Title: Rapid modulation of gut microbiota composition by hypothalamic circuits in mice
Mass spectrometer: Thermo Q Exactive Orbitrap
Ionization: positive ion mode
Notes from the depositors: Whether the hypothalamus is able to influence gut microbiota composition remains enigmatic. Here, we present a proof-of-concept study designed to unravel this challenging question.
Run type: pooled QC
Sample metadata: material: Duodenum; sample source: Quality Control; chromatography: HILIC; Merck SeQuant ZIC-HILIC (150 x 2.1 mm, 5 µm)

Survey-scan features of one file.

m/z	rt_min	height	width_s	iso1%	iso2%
96.064	28.54	5.2e5	285	-	-
60.081	28.54	3.9e5	19	9	-
74.060	28.54	3.7e5	38	-	-
184.933	28.54	1.8e5	160	-	-
186.930	28.54	9.6e4	160	-	-
83.040	28.60	3.3e5	32	-	-
220.977	28.60	5.6e4	131	-	-
390.300	28.60	4.6e4	41	-	-
198.907	28.65	4.6e4	151	-	-
123.055	28.70	7.6e5	45	-	-
76.039	28.70	6.9e5	38	-	-
115.069	28.70	6.3e5	16	-	-
130.050	28.70	3.7e5	35	7	-
95.063	28.70	5.6e4	19	-	-
83.048	28.70	4.3e4	125	-	-
105.042	28.76	1.3e6	22	-	-
60.045	28.76	7.6e5	45	-	-
145.133	28.76	2.0e5	234	-	-
214.119	28.76	4.1e4	96	-	-
60.081	28.81	3.6e5	10	-	-
181.097	28.86	4.0e4	452	-	-
154.061	28.86	3.7e4	150	-	-
83.081	28.92	2.1e5	32	-	-
758.569	28.92	7.8e4	115	50	-
81.025	28.92	7.0e4	148	-	-
79.990	28.97	4.2e5	22	-	-
782.567	28.97	3.9e4	128	-	-
146.060	28.97	3.8e4	58	-	-
116.071	29.02	1.8e6	38	-	-
84.057	29.02	1.0e6	90	-	-
83.063	29.02	7.7e5	16	-	-
83.058	29.02	7.2e5	48	-	-
60.081	29.02	3.6e5	64	-	-
66.034	29.02	2.1e5	106	-	-
280.263	29.02	5.9e4	99	-	-
503.501	29.02	5.8e4	57	-	-
409.314	29.02	5.4e4	240	-	-
140.070	29.02	5.1e4	54	-	-
103.095	29.08	7.1e4	83	-	-
82.065	29.08	3.8e4	29	-	-
83.066	29.18	1.1e5	48	-	-
85.061	29.18	6.2e4	99	-	-
104.071	29.24	7.9e5	13	-	-
114.063	29.24	9.1e4	19	-	-
83.058	29.29	8.0e5	23	-	-
60.045	29.29	7.8e5	35	-	-
76.039	29.29	6.3e5	26	-	-
61.040	29.29	5.3e5	176	-	-
130.050	29.29	4.2e5	35	5	-
83.081	29.29	3.5e5	64	-	-
81.048	29.29	1.0e5	19	-	-
369.351	29.29	7.6e4	86	35	-
114.055	29.29	7.6e4	199	-	-
786.599	29.29	5.7e4	115	52	-
137.046	29.34	1.1e6	45	-	-
113.034	29.34	7.4e4	96	-	-
256.263	29.34	6.1e4	118	-	-
81.065	29.34	4.8e4	90	-	-
102.091	29.40	1.2e6	106	-	-
103.955	29.40	7.5e4	324	-	-
116.071	29.45	1.9e6	38	-	-
105.042	29.45	1.4e6	26	-	-
60.045	29.45	7.6e5	13	-	-
82.048	29.45	7.5e5	45	-	-
79.990	29.45	5.0e5	29	-	-
62.060	29.45	4.1e5	26	-	-
83.040	29.45	3.5e5	22	-	-
83.081	29.45	2.2e5	42	-	-
140.070	29.45	4.5e4	35	-	-
212.139	29.45	4.1e4	67	-	-
83.080	29.56	1.2e5	29	-	-
76.039	29.72	6.0e5	71	-	-
96.064	29.72	4.3e5	26	-	-
126.022	29.72	6.0e4	61	-	-
130.159	29.77	6.2e5	19	-	-
62.060	29.77	3.6e5	145	-	-
82.053	29.77	7.7e4	93	-	-
204.123	29.77	4.0e4	42	-	-
104.107	29.83	1.2e6	26	5	-
105.042	29.83	9.5e5	19	-	-
114.062	29.83	8.9e4	29	-	-
123.100	29.83	4.6e4	106	-	-
82.048	29.99	7.1e5	42	-	-
162.112	29.99	8.8e4	26	-	-
96.064	30.04	4.0e5	39	-	-
130.159	30.20	6.7e5	26	-	-
60.081	30.20	3.6e5	39	-	-
79.990	30.25	4.2e5	16	-	-
83.040	30.25	1.5e5	29	-	-
108.068	30.31	6.3e5	55	-	-
82.053	30.31	6.7e4	23	-	-
144.982	30.36	1.9e6	225	-	-
116.071	30.36	1.9e6	45	-	-
84.057	30.36	5.0e5	58	-	-
61.040	30.36	2.7e5	19	-	-
114.062	30.36	7.9e4	164	-	-
88.039	30.42	9.3e5	151	-	-
130.159	30.42	7.6e5	13	-	-
114.063	30.52	7.5e4	58	-	-
132.099	30.69	7.4e4	16	-	-
81.050	30.69	4.0e4	29	-	-
137.046	30.74	1.0e6	110	-	-
94.053	30.74	4.4e5	26	-	-
60.081	30.74	4.0e5	61	-	-
61.040	30.74	2.9e5	23	-	-
140.070	30.74	4.0e4	81	-	-
116.071	30.79	1.9e6	42	-	-
96.064	30.79	4.3e5	29	-	-
82.053	30.85	7.6e4	39	-	-
104.107	30.90	9.6e5	16	-	-
74.096	30.90	8.5e5	26	-	-
76.039	30.90	5.7e5	13	-	-
79.990	30.90	4.8e5	42	-	-
115.069	30.90	4.6e5	16	-	-
74.060	30.90	2.9e5	68	-	-
61.040	30.90	2.8e5	16	-	-
146.980	31.01	9.9e5	417	-	-
130.159	31.01	9.1e5	39	-	-
94.053	31.01	4.5e5	71	-	-
88.076	31.06	5.6e5	87	-	-
130.050	31.06	1.5e5	48	-	-
83.040	31.17	1.7e5	35	-	-
105.042	31.22	1.0e6	26	-	-
130.050	31.44	1.4e5	26	-	-
130.159	31.49	9.8e5	29	-	-
84.057	31.49	5.1e5	48	-	-
61.040	31.49	2.5e5	32	-	-
83.080	31.49	1.6e5	39	-	-
96.064	31.65	4.1e5	32	-	-
82.053	31.65	6.0e4	16	-	-
104.071	31.71	6.8e5	13	-	-
74.060	31.71	2.7e5	61	-	-
83.058	31.81	4.6e5	58	-	-
108.057	31.81	1.4e5	32	-	-
116.071	31.87	2.0e6	58	-	-
72.081	31.87	6.8e5	212	-	-
108.068	31.87	5.9e5	58	-	-
79.990	31.87	4.7e5	58	-	-
98.060	31.87	3.1e5	164	-	-
61.040	31.87	2.7e5	39	-	-
76.039	31.92	5.6e5	29	-	-
81.026	31.97	4.0e4	52	-	-
123.055	32.03	4.9e5	23	-	-
96.064	32.08	4.0e5	19	-	-
102.091	32.13	5.5e5	103	-	-
83.040	32.13	1.8e5	74	-	-
146.980	32.30	1.3e6	64	-	-
76.039	32.30	5.1e5	13	-	-
94.053	32.40	4.4e5	23	-	-
82.053	32.40	7.2e4	61	-	-
116.071	32.46	1.9e6	32	-	-
123.100	32.46	5.1e4	77	-	-
140.071	32.46	3.9e4	103	-	-
79.990	32.51	4.2e5	39	-	-
123.055	32.56	5.2e5	42	-	-
94.053	32.56	4.2e5	16	-	-
60.081	32.56	3.7e5	68	-	-
61.040	32.62	2.6e5	26	-	-
83.081	32.62	1.7e5	74	-	-
83.040	32.62	1.5e5	32	-	-
